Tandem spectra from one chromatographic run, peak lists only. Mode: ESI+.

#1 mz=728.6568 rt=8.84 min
[
- (728.6519,100)
- (726.2878,4)
- (710.5588,22)
- (696.5453,11)
- (646.4878,6)
- (578.4293,5)
- (390.2779,4)
- (339.2889,8)
- (300.2900,41)
- (282.2785,71)
- (252.2688,4)
- (237.1112,4)
- (198.0834,21)
- (197.0809,80)
- (165.0908,14)
- (149.1330,5)
]

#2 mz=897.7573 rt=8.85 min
[
- (897.7545,100)
- (879.7436,18)
- (783.6466,4)
- (773.6268,4)
- (617.5129,10)
- (615.4980,37)
- (613.4832,11)
- (603.5342,19)
- (599.5036,3)
- (277.2165,4)
]

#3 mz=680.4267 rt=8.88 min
[
- (663.4433,5)
- (603.5281,15)
- (575.5526,5)
- (575.5061,100)
- (547.4773,20)
- (467.4096,4)
- (435.3534,9)
- (409.3291,10)
- (407.3178,71)
- (383.3169,69)
- (381.3005,6)
]

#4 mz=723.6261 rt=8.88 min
[
- (723.6289,100)
- (713.6060,4)
- (713.5664,39)
- (706.5063,48)
- (705.6562,4)
- (663.4542,8)
- (625.5194,4)
- (603.5429,6)
- (575.5173,13)
- (551.5093,5)
- (551.3370,3)
- (467.3791,9)
- (435.3461,5)
- (433.3220,4)
- (431.3159,3)
- (426.3820,7)
- (425.3806,3)
- (409.3213,4)
- (189.1649,3)
- (184.0753,3)
- (135.1147,3)
- (59.0670,6)
]

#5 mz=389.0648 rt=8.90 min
[
- (389.0660,5)
- (371.0559,16)
- (195.0374,100)
- (134.9793,5)
- (116.9692,34)
]

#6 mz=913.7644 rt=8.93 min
[
- (896.7394,25)
- (895.7386,28)
- (878.7339,32)
- (657.5123,5)
- (633.5073,5)
- (631.4952,100)
- (616.4993,20)
- (615.4943,17)
- (614.4877,7)
- (613.4819,5)
- (603.5359,26)
- (602.5210,8)
- (601.5143,8)
- (600.5062,15)
- (599.5069,6)
- (574.4922,5)
- (293.2132,12)
]

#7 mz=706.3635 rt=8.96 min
[
- (646.1689,13)
- (632.1822,13)
- (601.5164,97)
- (409.3308,49)
- (407.3198,100)
]

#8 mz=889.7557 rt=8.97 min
[
- (889.7540,100)
- (872.7430,9)
- (871.7354,13)
- (854.7342,96)
- (836.7261,6)
- (633.5040,33)
- (632.4968,18)
- (631.4963,5)
- (607.4887,22)
- (606.4816,14)
- (602.5242,8)
- (600.5051,16)
- (599.5064,7)
- (598.4936,7)
- (579.5270,11)
- (578.5241,10)
- (577.5197,10)
- (576.5056,10)
- (574.4930,18)
- (573.4896,9)
- (572.4775,6)
- (293.2124,5)
]

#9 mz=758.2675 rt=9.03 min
[
- (575.5107,100)
- (463.3916,45)
- (457.3361,45)
- (429.0867,58)
- (411.3468,97)
- (313.2498,18)
- (281.0556,23)
- (184.0777,69)
- (184.0683,19)
]

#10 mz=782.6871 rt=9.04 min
[
- (782.6874,99)
- (780.1393,7)
- (765.6022,11)
- (764.6038,4)
- (605.5511,100)
- (577.5213,80)
- (551.5062,8)
- (523.4803,8)
- (491.4094,5)
- (483.4057,6)
- (481.3935,7)
- (465.3964,28)
- (463.3750,6)
- (381.3009,4)
- (341.3078,6)
- (339.2915,6)
- (313.2773,5)
- (184.0744,63)
]

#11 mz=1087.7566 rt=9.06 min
[
- (1087.7571,100)
- (893.7167,3)
- (195.0370,46)
- (116.9701,5)
]

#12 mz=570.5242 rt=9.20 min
[
- (570.5259,100)
- (429.3729,18)
- (165.0926,92)
- (142.1604,22)
]

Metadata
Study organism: Homo sapiens/Rattus norvegicus
This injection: method: QTOF positive mode
Title: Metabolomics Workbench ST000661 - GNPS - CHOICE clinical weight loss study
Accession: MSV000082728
